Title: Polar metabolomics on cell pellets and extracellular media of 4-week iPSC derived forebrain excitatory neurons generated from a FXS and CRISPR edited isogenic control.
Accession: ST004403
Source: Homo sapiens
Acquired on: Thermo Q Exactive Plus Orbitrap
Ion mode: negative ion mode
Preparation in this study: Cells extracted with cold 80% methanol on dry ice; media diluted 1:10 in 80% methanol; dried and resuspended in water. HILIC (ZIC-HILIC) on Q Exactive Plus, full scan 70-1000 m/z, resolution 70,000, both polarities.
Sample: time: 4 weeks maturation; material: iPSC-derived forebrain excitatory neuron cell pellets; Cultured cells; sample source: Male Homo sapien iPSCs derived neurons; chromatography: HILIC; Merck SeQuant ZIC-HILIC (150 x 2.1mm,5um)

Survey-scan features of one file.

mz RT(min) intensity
241.084 7.46 1.7e5
193.073 7.46 1.6e5
217.072 7.46 1.6e5
213.078 7.46 1.6e5
230.105 7.46 1.5e5
137.046 7.46 1.5e5
242.104 7.46 1.5e5
244.084 7.46 1.4e5
240.089 7.46 1.3e5
233.924 7.46 2.7e5
254.939 7.46 1.6e5
207.068 7.48 1.1e6
172.957 7.48 9.2e5
312.909 7.48 9.0e5
288.909 7.48 7.3e5
158.045 7.48 5.8e5
209.934 7.48 5.5e5
126.935 7.48 5.4e5
252.942 7.48 4.5e5
154.946 7.48 3.9e5
128.932 7.48 3.8e5
332.916 7.48 3.7e5
102.018 7.48 3.5e5
211.973 7.48 3.0e5
287.912 7.48 2.6e5
211.931 7.48 2.6e5
112.998 7.48 2.6e5
306.077 7.48 2.5e5
311.912 7.48 2.5e5
268.902 7.48 2.4e5
152.883 7.48 2.3e5
154.027 7.48 2.3e5
234.931 7.48 1.9e5
268.801 7.48 1.9e5
257.925 7.48 1.8e5
270.798 7.48 1.6e5
283.030 7.48 1.4e5
270.899 7.48 1.4e5
377.086 7.49 5.4e5
326.065 7.49 3.6e5
290.089 7.51 9.2e5
237.124 7.51 9.1e5
105.018 7.51 7.0e5
119.034 7.51 5.9e5
158.081 7.51 5.4e5
192.066 7.51 4.6e5
88.003 7.51 3.9e5
146.045 7.51 3.8e5
275.054 7.51 3.4e5
330.077 7.51 3.1e5
170.045 7.51 2.4e5
169.833 7.51 2.1e5
344.076 7.51 2.1e5
187.097 7.51 2.0e5
134.864 7.51 1.8e5
167.836 7.51 1.7e5
175.072 7.51 1.3e5
293.176 7.51 8.9e5
328.169 7.51 3.7e5
280.104 7.51 2.2e5
412.073 7.51 1.9e5
142.998 7.53 9.0e5
129.018 7.53 8.6e5
162.838 7.53 8.1e5
191.019 7.53 7.7e5
160.841 7.53 7.3e5
111.008 7.53 5.7e5
208.985 7.53 4.1e5
164.835 7.53 2.6e5
190.035 7.53 1.9e5
295.056 7.53 1.8e5
329.153 7.53 1.8e5
71.012 7.53 1.7e5
307.120 7.53 1.6e5
244.023 7.53 1.6e5
145.013 7.53 1.5e5
226.012 7.54 5.8e5
308.116 7.54 5.4e5
173.008 7.56 1.1e6
197.807 7.56 7.7e5
131.035 7.56 7.6e5
242.080 7.56 7.4e5
195.810 7.56 5.2e5
199.804 7.56 3.8e5
132.867 7.56 3.5e5
228.089 7.56 1.9e5
225.089 7.56 1.8e5
176.009 7.58 9.8e5
99.008 7.58 8.0e5
292.073 7.58 6.1e5
178.006 7.58 3.7e5
83.013 7.58 1.8e5
197.943 7.58 1.5e5
211.083 7.58 1.4e5
385.116 7.58 1.4e5
170.996 7.60 1.8e5
178.017 7.60 1.7e5
265.148 7.60 1.6e5
246.922 7.60 1.5e5
118.054 7.63 8.2e5
